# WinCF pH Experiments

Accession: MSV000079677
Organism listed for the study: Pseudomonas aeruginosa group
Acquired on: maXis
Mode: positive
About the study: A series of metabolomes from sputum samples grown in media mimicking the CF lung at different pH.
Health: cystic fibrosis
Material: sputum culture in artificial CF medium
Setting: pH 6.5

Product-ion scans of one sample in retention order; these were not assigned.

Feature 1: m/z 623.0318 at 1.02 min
pic 351.8430 / 10
pic 415.9698 / 17
pic 442.9453 / 10
pic 455.9844 / 14
pic 477.9886 / 17
pic 540.0042 / 65
pic 541.0211 / 21
pic 558.0229 / 17
pic 597.3932 / 11
pic 623.0347 / 100

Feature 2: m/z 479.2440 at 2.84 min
pic 116.0704 / 60
pic 173.0926 / 23
pic 229.1232 / 25
pic 286.1396 / 100
pic 287.1432 / 25
pic 318.1894 / 16
pic 348.1175 / 18
pic 381.2146 / 17
pic 428.1369 / 18
pic 440.2032 / 25

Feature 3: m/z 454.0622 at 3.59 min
pic 261.0224 / 12
pic 263.0348 / 24
pic 275.9791 / 12
pic 289.0382 / 13
pic 328.1768 / 12
pic 355.0681 / 15
pic 411.0006 / 12
pic 413.0312 / 26
pic 431.0477 / 100
pic 432.0486 / 29

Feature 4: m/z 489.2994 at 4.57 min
pic 213.1896 / 65
pic 215.1677 / 73
pic 219.1367 / 76
pic 245.1075 / 69
pic 275.9194 / 64
pic 289.2475 / 66
pic 309.9812 / 71
pic 369.9448 / 64
pic 446.1713 / 65
pic 489.3023 / 100

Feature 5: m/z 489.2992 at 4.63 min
pic 161.1320 / 27
pic 283.2146 / 34
pic 288.9063 / 25
pic 316.9106 / 28
pic 384.3119 / 28
pic 387.2165 / 28
pic 413.2730 / 48
pic 414.2712 / 51
pic 423.1828 / 28
pic 489.3009 / 100

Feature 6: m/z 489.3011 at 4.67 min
pic 120.0861 / 20
pic 135.0812 / 19
pic 160.0438 / 21
pic 255.2083 / 23
pic 323.8303 / 21
pic 413.2691 / 35
pic 431.2805 / 25
pic 470.2900 / 60
pic 487.6976 / 21
pic 489.3072 / 100

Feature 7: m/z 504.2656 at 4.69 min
pic 149.1389 / 16
pic 208.1093 / 15
pic 244.1903 / 14
pic 297.2362 / 13
pic 311.1723 / 16
pic 361.3057 / 15
pic 464.2556 / 20
pic 486.2481 / 14
pic 502.4605 / 20
pic 504.2636 / 100

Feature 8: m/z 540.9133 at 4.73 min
pic 153.0025 / 39
pic 200.9544 / 20
pic 210.0700 / 23
pic 352.9476 / 99
pic 354.9450 / 100
pic 379.0326 / 70
pic 380.0352 / 23
pic 381.0295 / 56
pic 538.9198 / 22
pic 540.9117 / 50

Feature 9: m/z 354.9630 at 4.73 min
pic 52.9403 / 7
pic 97.1011 / 6
pic 105.0329 / 35
pic 106.0370 / 12
pic 126.0973 / 6
pic 168.9939 / 100
pic 170.0007 / 7
pic 182.0863 / 6
pic 195.0239 / 7
pic 195.0804 / 18

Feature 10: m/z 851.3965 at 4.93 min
pic 187.1477 / 16
pic 408.2164 / 19
pic 437.1967 / 100
pic 438.1978 / 17
pic 511.2137 / 13
pic 512.1309 / 13
pic 573.1776 / 13
pic 656.9077 / 13
pic 808.9910 / 20
pic 813.9965 / 12

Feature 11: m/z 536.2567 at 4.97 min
pic 115.8460 / 14
pic 120.0750 / 15
pic 123.0887 / 14
pic 338.2094 / 18
pic 341.1280 / 16
pic 351.1907 / 25
pic 356.9845 / 14
pic 365.2416 / 16
pic 437.1943 / 100
pic 438.1949 / 39

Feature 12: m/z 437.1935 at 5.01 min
pic 123.0558 / 14
pic 212.0883 / 15
pic 222.1337 / 15
pic 263.1992 / 13
pic 269.1467 / 13
pic 314.9215 / 15
pic 321.2281 / 19
pic 337.2083 / 20
pic 339.2112 / 14
pic 437.1959 / 100

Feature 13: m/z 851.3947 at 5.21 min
pic 184.1551 / 12
pic 369.2383 / 11
pic 435.2281 / 13
pic 436.8636 / 14
pic 437.1929 / 100
pic 438.1950 / 45
pic 458.3389 / 12
pic 554.8483 / 12
pic 649.0912 / 13
pic 756.7363 / 15

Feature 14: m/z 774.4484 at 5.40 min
pic 129.0858 / 13
pic 161.1371 / 15
pic 211.1861 / 13
pic 263.2367 / 53
pic 281.2476 / 61
pic 282.2492 / 15
pic 298.2738 / 100
pic 299.2750 / 25
pic 303.2338 / 29
pic 437.1992 / 26

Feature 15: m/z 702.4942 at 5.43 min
pic 157.2024 / 3
pic 184.0732 / 59
pic 268.2671 / 3
pic 286.2737 / 3
pic 288.2901 / 100
pic 289.2928 / 28
pic 303.2253 / 6
pic 371.1695 / 3
pic 390.1714 / 3
pic 437.1897 / 3

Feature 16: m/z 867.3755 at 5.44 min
pic 104.0554 / 14
pic 106.9277 / 15
pic 175.1348 / 15
pic 264.2580 / 16
pic 437.2012 / 18
pic 453.1694 / 100
pic 454.1700 / 57
pic 455.1526 / 15
pic 515.0773 / 13
pic 597.0880 / 13

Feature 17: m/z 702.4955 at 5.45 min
pic 125.8943 / 3
pic 184.0729 / 79
pic 268.2646 / 5
pic 286.2707 / 6
pic 287.2782 / 5
pic 288.2890 / 100
pic 289.2943 / 23
pic 304.2899 / 3
pic 409.9573 / 3
pic 417.1606 / 4

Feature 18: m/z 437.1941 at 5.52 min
pic 143.0179 / 7
pic 184.0727 / 6
pic 236.8262 / 6
pic 239.1290 / 6
pic 303.1180 / 14
pic 319.1301 / 6
pic 336.2121 / 6
pic 337.2002 / 8
pic 418.0625 / 7
pic 437.1938 / 100

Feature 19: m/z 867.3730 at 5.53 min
pic 119.0862 / 13
pic 337.2955 / 9
pic 437.2014 / 9
pic 438.1877 / 7
pic 453.1672 / 100
pic 454.1731 / 35
pic 455.1669 / 28
pic 557.7171 / 7
pic 563.0814 / 8
pic 567.0599 / 8

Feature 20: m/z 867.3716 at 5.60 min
pic 281.1374 / 1
pic 331.7582 / 1
pic 437.1908 / 4
pic 438.1942 / 2
pic 440.3221 / 1
pic 453.1672 / 100
pic 454.1709 / 35
pic 454.3759 / 1
pic 455.1672 / 15
pic 456.1721 / 2

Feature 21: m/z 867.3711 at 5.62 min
pic 278.3216 / 1
pic 415.1997 / 2
pic 453.1674 / 100
pic 453.2305 / 2
pic 453.9490 / 1
pic 454.1711 / 30
pic 455.1711 / 12
pic 455.2249 / 2
pic 456.1654 / 4
pic 536.3275 / 1

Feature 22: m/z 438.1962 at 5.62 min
pic 96.0502 / 7
pic 133.0659 / 8
pic 139.1388 / 7
pic 156.0853 / 9
pic 303.1209 / 16
pic 304.1234 / 8
pic 313.0615 / 7
pic 378.4538 / 8
pic 432.7429 / 7
pic 438.1950 / 100

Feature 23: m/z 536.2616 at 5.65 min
pic 154.9401 / 13
pic 163.0629 / 14
pic 182.0543 / 13
pic 289.1089 / 14
pic 293.9895 / 15
pic 337.2394 / 16
pic 436.0243 / 15
pic 437.1946 / 100
pic 438.1973 / 22
pic 466.8762 / 14

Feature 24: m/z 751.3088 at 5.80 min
pic 184.0746 / 4
pic 336.2236 / 3
pic 337.1043 / 33
pic 338.1056 / 8
pic 339.1206 / 3
pic 341.3742 / 3
pic 437.1922 / 100
pic 438.1985 / 29
pic 438.2638 / 3
pic 568.1580 / 3

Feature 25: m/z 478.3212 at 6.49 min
pic 124.9958 / 12
pic 164.0391 / 11
pic 182.9028 / 12
pic 184.0746 / 12
pic 267.2715 / 12
pic 321.2334 / 14
pic 330.9950 / 12
pic 344.2341 / 12
pic 370.7712 / 14
pic 478.3217 / 100

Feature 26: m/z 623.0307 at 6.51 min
pic 290.0867 / 6
pic 293.2029 / 6
pic 317.0699 / 7
pic 321.2407 / 100
pic 322.2422 / 73
pic 323.2475 / 15
pic 352.2802 / 16
pic 443.2472 / 8
pic 540.0077 / 8
pic 623.0371 / 26

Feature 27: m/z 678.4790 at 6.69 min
pic 121.0641 / 29
pic 133.0858 / 90
pic 165.0903 / 23
pic 177.1132 / 55
pic 178.1136 / 23
pic 184.0736 / 36
pic 193.1179 / 24
pic 247.2050 / 22
pic 291.2329 / 100
pic 292.2356 / 31

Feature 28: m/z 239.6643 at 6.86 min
pic 71.9016 / 11
pic 94.0542 / 9
pic 130.0610 / 14
pic 140.0957 / 19
pic 142.9466 / 13
pic 157.0904 / 19
pic 164.0900 / 9
pic 199.0878 / 9
pic 204.1190 / 34
pic 218.1328 / 100

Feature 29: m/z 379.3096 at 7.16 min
pic 100.0355 / 8
pic 119.1056 / 8
pic 124.0853 / 9
pic 145.1029 / 10
pic 149.0254 / 11
pic 149.1073 / 8
pic 150.0286 / 7
pic 207.1153 / 7
pic 279.7293 / 7
pic 379.3105 / 100

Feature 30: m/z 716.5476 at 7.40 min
pic 133.0859 / 14
pic 177.1095 / 14
pic 184.0733 / 100
pic 221.1398 / 7
pic 265.1654 / 6
pic 327.2028 / 5
pic 503.3031 / 7
pic 575.5163 / 11
pic 577.5157 / 38
pic 578.5228 / 6
